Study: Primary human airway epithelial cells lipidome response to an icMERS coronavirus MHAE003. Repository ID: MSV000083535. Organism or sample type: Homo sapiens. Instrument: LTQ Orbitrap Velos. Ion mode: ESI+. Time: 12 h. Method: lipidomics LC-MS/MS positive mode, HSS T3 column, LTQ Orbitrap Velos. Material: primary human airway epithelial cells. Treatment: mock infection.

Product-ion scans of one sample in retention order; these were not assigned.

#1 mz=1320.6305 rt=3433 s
strong (>30%): 332.9184 751.1147 786.6331 788.0535 1029.0529 1240.2170 1302.1349 1303.6775
medium (5-30%): 461.9081 612.8578 651.0960 670.8332 692.0267 718.7182 763.9475 813.0192 989.9442 1011.8500 1044.6621 1068.1785 1070.4723 1106.7133 1117.1901 1169.9785 1209.2975 1261.3116 1267.5677 1285.3856

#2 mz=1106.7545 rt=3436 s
strong (>30%): 601.6439 618.7751 620.7347 698.7731 944.9016 1049.0903 1060.0526 1089.1659
medium (5-30%): 238.1227 251.9186 432.6595 478.4088 494.3596 502.3976 504.4222 563.3765 733.0292 793.8971 794.7142 805.1608 824.6233 831.0028 937.0837 939.0514 943.9155 995.5223 1053.2239 1069.0697

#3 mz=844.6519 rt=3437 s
strong (>30%): 184.0730
medium (5-30%): 104.1068 659.5935
weak (<5%): 321.9815 356.0786 375.7489 464.5631 475.4301 666.9144 740.3071 759.3320

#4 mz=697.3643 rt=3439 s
strong (>30%): 641.7640 678.9129 679.9955
medium (5-30%): 184.1640 393.7494 429.4874 443.9409 482.6902 497.9611 516.7088 552.9219 555.6460 566.9717 573.7473 581.1259 599.0328 599.9110 609.9528 620.7859 638.0391 639.8314 640.7987 653.7975 654.9680 662.9675 665.9792 674.9000 680.7817

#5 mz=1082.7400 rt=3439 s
strong (>30%): 1065.0642
medium (5-30%): 576.8696 577.8889 578.8190 903.0360 921.0205
weak (<5%): 595.8114 596.8234 740.9960 758.9618 920.0941 1023.5813

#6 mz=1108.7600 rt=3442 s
strong (>30%): 530.6301 547.5734 937.2100 1049.2637 1091.2410 1092.3322
medium (5-30%): 283.8555 498.4449 506.4199 521.6289 570.8430 613.9650 682.9202 746.8906 747.6173 771.2560 795.8933 808.1089 841.2402 842.8962 878.4918 889.7719 892.2559 916.0105 927.8960 1077.7380 1081.4369 1097.8519

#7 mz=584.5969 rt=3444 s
strong (>30%): 482.6934 528.5677 566.7890
medium (5-30%): 436.6952 450.6871 452.7409 464.7249 466.7606 480.6839 496.7073 510.7120 522.8085 524.8356 527.5511 538.8405
weak (<5%): 438.7112 478.8271 506.8431 529.5621 548.8538 567.7931

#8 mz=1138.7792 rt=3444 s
strong (>30%): 536.5377 1121.3510
medium (5-30%): 537.6097 547.0008 551.6952 569.9769 594.6993 603.6683 605.6088 652.8901 759.8578 805.8667 822.8765 828.6238 832.6426 849.6890 896.8839 941.2952 953.0947 953.8893 964.3107 977.1564 987.5500 1008.4404 1015.3145 1027.6461 1063.2363 1081.1832

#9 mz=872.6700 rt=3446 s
strong (>30%): 246.2266 687.8867 787.8413 814.9821 854.8853
medium (5-30%): 184.1430 339.3286 561.7767 590.3613 604.0631 617.7570 631.9054 632.7405 643.6970 720.9520 729.9390 746.0166 760.8098 786.9099 812.9124 813.8285 827.9893 854.1351 855.9111
weak (<5%): 480.7641 592.7094 717.8588 742.8458

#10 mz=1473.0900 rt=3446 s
strong (>30%): 604.6769 605.7832 745.7229 746.7560
medium (5-30%): 365.4420 391.3738 586.8164 603.8932 606.6881 726.6505 727.7239 728.7851 729.7675 744.7300 747.8253 749.1514 967.9030 969.1609 995.2195
weak (<5%): 339.4111 363.8202 580.7631 617.7140 718.8945 732.6364 743.7702 970.1307 1450.2960

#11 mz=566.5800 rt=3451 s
strong (>30%): 548.7955 549.7025
medium (5-30%): 531.7794 547.8138
weak (<5%): 510.5808

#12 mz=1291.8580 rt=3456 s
strong (>30%): 368.8404 574.4782 593.2637 608.5345 663.6034 720.7903 1001.0983 1273.9766
medium (5-30%): 299.9562 436.4605 544.8512 547.0218 554.0216 648.3425 657.9141 676.0912 764.9423 800.6873 814.0540 839.1133 927.2843 1052.4329 1100.5538 1103.2709 1148.5964 1153.3130 1180.1375 1196.6090

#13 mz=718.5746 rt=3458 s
strong (>30%): 184.1052 577.7092
medium (5-30%): 478.4777
weak (<5%): 184.8494 480.4761

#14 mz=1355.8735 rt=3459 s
strong (>30%): 786.9286 787.9364
medium (5-30%): 666.8429 693.1063 749.0757 770.9381 771.9828 788.9038 790.4780 828.9926 1064.9771 1324.7538 1338.4724
weak (<5%): 361.3797 569.7770 585.8574 591.1237 623.7966 708.8008 726.7419 768.2683 897.1917 972.2295 991.2076 1153.0919 1256.8273 1335.9454 1337.3636

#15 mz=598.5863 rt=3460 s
strong (>30%): 542.6966 580.7836
medium (5-30%): 204.2195 230.2560 248.2503 264.2559 281.3112 356.6622 386.6640 440.4825 467.8080 482.7631 493.6864 517.4878 540.8594 541.7934 553.8281 562.8792 579.8528 581.7653 582.7935 589.9100
weak (<5%): 301.1080 494.7271 500.5438 538.7984 570.9033 595.6211

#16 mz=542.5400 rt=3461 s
strong (>30%): 524.5308
medium (5-30%): 256.2632 257.2668 266.2844 267.2875 268.2906 284.2948 285.2981 286.3011 303.3085 506.5199 523.5264
weak (<5%): 95.0855 258.2699 302.3056 304.3115 522.5237 527.4913

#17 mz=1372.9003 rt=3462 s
strong (>30%): 786.9857 787.9305 788.9691
medium (5-30%): 734.8998 789.7990 868.0897 936.3931 972.4009 1313.5098 1339.4208
weak (<5%): 504.6162 707.4811 719.0417 744.7168 760.8500 774.7787 790.8092 1053.2683 1081.2428 1152.1309 1172.2473 1203.9982 1206.2620 1228.5757 1278.3101 1330.1222 1333.5814 1338.1804

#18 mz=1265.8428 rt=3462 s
strong (>30%): 649.9945 673.8386 787.0444 812.9093 815.1888 975.1915 1008.1951 1088.4739 1138.0314 1148.1797 1208.5791 1230.3724 1248.5707 1261.0797
medium (5-30%): 261.7912 659.2795 679.9172 691.7169 699.0311 765.7938 892.9026 897.3052 934.5060 942.0240 955.4009 1064.6023 1207.8168 1247.4243

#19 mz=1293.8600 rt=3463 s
strong (>30%): 643.6423 668.7015 679.5815 777.0323 909.7491 1002.9601 1114.2878 1146.6615 1182.4473 1183.5236 1206.6680 1223.8318 1250.3617 1276.3492
medium (5-30%): 342.8381 444.7208 607.0374 608.1079 617.1454 638.2676 735.7799 900.4984 934.2429 964.5682 1165.1482 1220.6892 1236.0541 1249.4889

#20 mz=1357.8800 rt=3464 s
strong (>30%): 774.8278
medium (5-30%): 584.7598 787.9530
weak (<5%): 463.6765 530.6981 649.9607 666.8668 667.8728 669.1392 721.7458 734.7618 760.9570 773.2186 775.9078 787.1343 788.7540 789.9838 863.0216 871.4508 992.0199 993.2712 1118.9037 1155.4697 1156.1318 1164.3805 1181.8027 1264.0471 1284.4906

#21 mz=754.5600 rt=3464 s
strong (>30%): 391.4823 392.4562 736.8242
weak (<5%): 389.7808 393.1168 613.7906 695.8323 735.9723

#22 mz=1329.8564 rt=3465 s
strong (>30%): 744.8569 745.9255 761.8728 1039.1185
medium (5-30%): 720.9368 746.8472 761.0496 774.9181 1312.2838
weak (<5%): 440.6831 585.8079 680.8651 721.9874 722.9924 744.1278 748.5972 762.8470 790.5377 791.9381 1084.6090 1157.9781

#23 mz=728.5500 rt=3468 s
strong (>30%): 365.4441 390.4726 391.4818 587.7840 709.8488
medium (5-30%): 366.4430 388.4792 389.4538 392.4810 710.8262
weak (<5%): 367.3360 586.9065 588.7657

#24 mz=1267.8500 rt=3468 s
strong (>30%): 312.2594 612.2097 657.6986 698.4557 714.0333 736.9130 744.8632 762.0577 831.3931 906.5911 961.3376 1019.0635 1142.1381 1194.0527 1250.0316
medium (5-30%): 277.8654 352.9698 480.7318 491.0231 720.8679 731.6923 868.5455 884.4788 928.3131 1026.1597 1033.4918 1072.3346 1132.8202

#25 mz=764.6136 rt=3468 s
strong (>30%): 184.2015 390.4474
medium (5-30%): 185.1965 375.4472 746.8066
weak (<5%): 186.1791 391.4664 579.7773 623.8365

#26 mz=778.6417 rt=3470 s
strong (>30%): 184.0732 186.0774
medium (5-30%): 185.0769 187.0809
weak (<5%): 95.0854 124.9999 246.0883 265.2502

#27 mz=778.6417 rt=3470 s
strong (>30%): 637.7942
medium (5-30%): 184.1238 185.2162 186.2148 593.8938 623.6860 720.8334 735.8575 760.9391
weak (<5%): 390.4022 636.9728 638.6562 691.8599 718.8945 719.7948 735.1157 744.0112 759.8225

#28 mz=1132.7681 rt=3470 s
strong (>30%): 628.9702 646.9871 808.9567 1021.1925 1074.1587 1115.2450
medium (5-30%): 476.9924 517.2281 556.2882 571.9565 572.7008 594.8870 616.9685 631.3284 644.7146 646.0530 678.8899 790.9980 931.2798 948.1208 971.0797 992.8549 1035.2526 1039.3303 1082.9653 1089.1707 1095.2617 1110.1639

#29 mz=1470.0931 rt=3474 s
strong (>30%): 184.0732
medium (5-30%): 94.8984 97.1092 124.9989 165.2054 185.0759 215.1500 228.0894 270.8231 324.1213 617.1818 627.2394 742.5912 796.7443 875.8795 952.2512 1000.0171 1109.8243 1160.0055 1233.6169 1269.2328 1297.9176 1309.2694

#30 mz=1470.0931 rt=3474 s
strong (>30%): 603.7635 726.6940 744.8053
medium (5-30%): 577.7458 629.8670 722.0486 722.8941 723.9642 747.9066 748.9656 752.9663 770.8514 967.0297 993.2133
weak (<5%): 390.4232 585.8525 604.7891 708.8806 721.0453 724.8359 727.9125 735.0037 746.0834 747.0187 749.9341 813.9419 1329.5588

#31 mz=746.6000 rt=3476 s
strong (>30%): 184.1650
medium (5-30%): 185.1314 605.7595
weak (<5%): 186.1387 505.5461 604.8113

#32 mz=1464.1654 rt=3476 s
strong (>30%): 720.7830 744.7999
medium (5-30%): 718.8295 719.9682 734.8369 745.8478 758.8293 927.8605
weak (<5%): 746.8055 904.0125 1405.5212

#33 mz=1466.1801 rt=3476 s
strong (>30%): 720.8778 721.8420 744.8535 745.8586 746.8618
medium (5-30%): 722.8354 734.8998 735.8978 758.8453 759.8746 760.8727 904.9854 927.9349 928.9456 1406.5470
weak (<5%): 720.1567 736.9193 747.8463 903.8960 929.9825 1407.5146

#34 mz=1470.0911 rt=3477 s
strong (>30%): 603.7509 604.7582 605.7365 726.7023 727.7916 728.7758 744.6726 745.7677 746.8165
medium (5-30%): 364.4483 578.8410 587.7611 629.7749 630.6127 631.8080 654.9109 719.9541 720.9337 747.8833 752.7681 753.9272 754.8896 770.8555 771.7401 968.4163 969.1393 993.1653 1336.4862

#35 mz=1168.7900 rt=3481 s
strong (>30%): 584.8119 590.5129 664.7952 682.9059 844.1212 1007.1821 1115.1200
medium (5-30%): 372.2245 522.6008 564.4231 605.9019 642.6693 678.6162 684.3014 719.3367 724.9832 740.4902 844.9751 849.0134 872.0190 945.2144 989.1135 1010.4928 1017.9860 1025.8096 1057.2623 1061.1316 1088.8820

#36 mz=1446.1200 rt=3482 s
strong (>30%): 629.7526 770.8101
medium (5-30%): 578.7348 628.7533 676.7289 770.0926 993.0992
weak (<5%): 364.3572 535.7183 603.7253 627.8989 720.9513 726.9908 727.8556 744.0262 768.7844 943.2432

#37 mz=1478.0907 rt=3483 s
strong (>30%): 726.7383 752.8289
medium (5-30%): 364.4485 390.4103 585.9108 708.7269 718.8473 720.9837 732.7911 733.9780 734.8500 744.8218 746.0016 746.9296 752.0779 758.7963 760.9382 975.1091
weak (<5%): 486.5887 611.8311 721.9879 748.8295 753.7739 772.9014 830.0005 928.0107 928.9224 944.0698

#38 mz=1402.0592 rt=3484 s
strong (>30%): 364.3728 676.7335 726.8544
medium (5-30%): 535.6226 585.7103 898.4410 899.1050 949.1438
weak (<5%): 486.4853 708.8254 726.1298 746.8987 800.1311

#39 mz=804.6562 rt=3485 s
strong (>30%): 664.8009
medium (5-30%): 184.1621 620.6406 663.9633 787.9080
weak (<5%): 606.8150 665.7390 745.9896 746.7767 747.9509 762.7067 789.0269

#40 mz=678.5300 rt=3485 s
strong (>30%): 364.4110 365.4049 366.3850 660.7811
medium (5-30%): 314.3863 315.3940 659.8062
weak (<5%): 309.3660 661.7712

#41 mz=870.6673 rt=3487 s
strong (>30%): 184.0731
medium (5-30%): 307.2629 309.2791 685.6117
weak (<5%): 93.9740 95.0864 104.1069 135.9158 139.9704 242.9206 386.8285 561.4680 699.7828 810.0795

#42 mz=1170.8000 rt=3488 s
strong (>30%): 612.8269 684.8972 1009.1348 1152.9700
medium (5-30%): 280.9026 533.6742 568.7053 582.3678 585.6169 614.5458 645.7705 647.8911 725.6057 737.4188 744.7996 806.0347 806.7850 845.6315 1001.0790 1029.1056 1091.3994 1098.7473 1111.2446 1112.4398 1126.5862 1141.1527 1145.7034 1157.7515

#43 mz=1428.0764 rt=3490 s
strong (>30%): 364.4213 702.7756 703.8541 726.8296 727.8220
medium (5-30%): 365.4303 390.4756 391.4803 561.8329 585.8243 586.8247 725.8062 752.8066 753.9325 925.0222 926.1320 949.3138 950.1702 976.0986
weak (<5%): 487.5875 562.9088 612.7939 676.8228 684.7711 685.8843 708.8547 735.7573 975.1710

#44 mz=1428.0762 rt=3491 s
strong (>30%): 364.3941 702.7531 726.7883
medium (5-30%): 363.4228 390.4716 561.6354 585.7261 708.7719 725.7036 752.7717 925.1155 949.0559 975.1545
weak (<5%): 486.5345 676.8633 684.8326 924.2687

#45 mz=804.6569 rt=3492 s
strong (>30%): 184.0733
medium (5-30%): 185.0773 186.0773
weak (<5%): 97.1087 136.8798 159.1485 197.1116 207.0045 328.3152 338.7325 357.1338 393.3451 432.6687 598.7751

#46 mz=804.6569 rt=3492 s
strong (>30%): 184.1286 663.8022 786.9515
medium (5-30%): 185.0915 605.8372 619.8308 662.8966 746.7788
weak (<5%): 397.3833 421.4748 432.6632 455.6544 500.5704 519.7063 550.7618 561.7583 589.9852 601.9480 649.6303 665.0214 730.8846 744.0356 745.8707 761.9208 788.1042

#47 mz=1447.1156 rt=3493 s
strong (>30%): 603.7680 604.8625 605.8618 703.8528 744.7261 745.9347 746.9332 771.9113
medium (5-30%): 436.7634 490.5332 504.5356 561.8855 606.9569 629.8472 630.7612 688.4707 701.6429 704.7641 723.1140 728.8906 771.0892 772.8394 847.8500 969.1257 994.2668 995.1841 1431.5823
weak (<5%): 1144.5031

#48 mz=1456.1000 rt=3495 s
strong (>30%): 390.3864 702.8106 703.7827 752.7601 753.8076 754.8673
medium (5-30%): 562.9463 611.8911 612.8442 613.7225 704.8567 734.8035 952.1348 953.2343 976.0946 977.2086 1001.9803 1003.2361
weak (<5%): 487.4811 561.8956 563.7496 709.8574 720.9302 728.8107 729.9118 746.9985 751.3751 951.1577

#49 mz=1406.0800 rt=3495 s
strong (>30%): 702.7601 703.7751 704.8134
medium (5-30%): 339.4037 364.3863 365.4113 390.4042 561.7734 562.8735 563.7925 701.9924 838.9052 925.0874 926.1787 927.0876
weak (<5%): 366.3736 392.4833 686.7634 770.8251 839.9149 927.9052 950.9886 952.3937 953.2032 1388.0944

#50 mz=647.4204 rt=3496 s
strong (>30%): 535.2967 591.3597 647.4223
medium (5-30%): 479.2327

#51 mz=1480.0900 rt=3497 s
strong (>30%): 390.3791 720.7991 726.8170 727.8277 728.8130 734.7787 746.8971 747.9150 752.8799 753.8398 754.8458 760.9114 778.8007 976.1056 1421.5205
medium (5-30%): 364.4148 612.8053 718.8904 721.8101 732.9371 733.9385 735.9008 736.9080 748.9948 761.9109 774.8824 977.1881 1420.4958
